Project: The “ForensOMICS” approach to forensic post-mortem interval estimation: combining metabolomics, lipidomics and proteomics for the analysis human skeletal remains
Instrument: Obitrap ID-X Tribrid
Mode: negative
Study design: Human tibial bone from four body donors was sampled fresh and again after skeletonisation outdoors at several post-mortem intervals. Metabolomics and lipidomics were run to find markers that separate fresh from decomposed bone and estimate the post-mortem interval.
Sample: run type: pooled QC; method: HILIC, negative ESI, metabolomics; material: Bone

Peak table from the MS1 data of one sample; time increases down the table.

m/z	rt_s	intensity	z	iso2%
643.494	115	9.9e4	-	-
627.423	115	8.5e4	-	-
596.379	115	6.3e4	-	-
545.118	115	6.1e4	-	-
391.035	115	4.9e4	-	-
503.321	115	4.7e4	-	-
417.218	115	4.5e4	-	-
613.443	115	2.2e5	1	-
587.430	115	1.8e5	1	-
757.581	115	9.7e4	1	-
583.454	115	8.7e4	-	-
652.437	115	7.8e4	-	-
573.329	115	5.7e4	-	-
527.269	115	5.7e4	-	-
612.430	115	5.5e4	-	-
609.415	115	5.4e4	-	-
771.542	115	5.3e4	-	-
353.268	115	4.5e4	-	-
995.103	115	4.5e4	-	-
741.586	116	2.0e5	1	-
433.010	116	2.0e5	-	-
621.416	116	1.6e5	1	-
395.242	116	1.4e5	-	-
639.428	116	1.3e5	1	-
637.412	116	1.3e5	-	-
643.399	116	1.1e5	-	-
409.144	116	1.0e5	-	-
373.091	116	9.5e4	-	-
434.010	116	9.4e4	-	-
739.571	116	9.4e4	1	-
699.539	116	8.7e4	1	-
661.410	116	8.4e4	-	-
435.080	116	7.4e4	-	-
386.235	116	6.1e4	-	-
585.417	116	4.6e4	-	-
604.427	116	4.3e4	-	-
511.078	117	2.3e5	1	28
481.363	117	1.8e5	1	-
698.443	117	1.8e5	1	-
619.401	117	1.5e5	1	-
627.502	117	1.4e5	1	-
594.363	117	1.1e5	-	-
657.456	117	9.6e4	-	-
645.413	117	8.9e4	-	-
677.409	117	8.0e4	-	-
866.496	117	6.5e4	-	-
715.534	117	6.3e4	-	-
517.178	117	5.8e4	-	-
651.374	117	5.8e4	-	-
644.495	117	5.6e4	-	-
579.066	117	5.5e4	-	-
592.346	117	4.7e4	-	-
390.075	117	4.6e4	-	-
409.293	117	4.3e4	-	-
1007.647	117	7.4e4	1	-
451.021	117	7.4e4	-	-
480.277	117	6.9e4	-	-
556.992	117	6.3e4	1	-
556.398	117	6.0e4	-	-
538.387	117	5.1e4	-	-
697.523	117	4.7e4	-	-
465.073	117	4.5e4	-	-
389.075	118	1.0e5	-	-
449.191	118	9.1e4	-	-
567.460	118	7.4e4	-	-
405.087	118	6.7e4	-	-
375.023	118	1.1e5	1	-
446.310	118	7.5e4	-	-
599.433	118	6.9e4	-	-
834.486	118	5.6e4	-	-
368.217	118	5.0e4	-	-
397.198	119	2.1e5	-	-
507.029	119	1.7e5	1	-
387.285	119	1.6e5	1	-
381.203	119	1.5e5	-	-
431.263	119	1.3e5	-	-
357.012	119	1.1e5	-	-
683.447	119	6.4e4	-	-
732.437	119	5.4e4	-	-
636.436	119	4.9e4	-	-
597.381	119	4.3e4	-	-
455.266	119	2.2e5	1	-
439.352	119	1.7e5	1	-
601.448	119	9.9e4	1	-
844.516	119	6.1e4	-	-
359.242	119	5.8e4	-	-
865.479	119	5.8e4	-	-
597.079	119	5.5e4	-	-
647.425	119	5.5e4	-	-
800.502	119	4.6e4	-	-
499.292	120	1.9e5	1	-
759.597	120	1.4e5	1	-
421.028	120	1.4e5	1	-
603.464	120	1.3e5	1	-
543.319	120	1.3e5	-	-
685.460	120	1.2e5	1	-
701.455	120	9.0e4	-	-
810.531	120	8.7e4	-	-
612.373	120	8.7e4	-	-
539.091	120	8.5e4	1	-
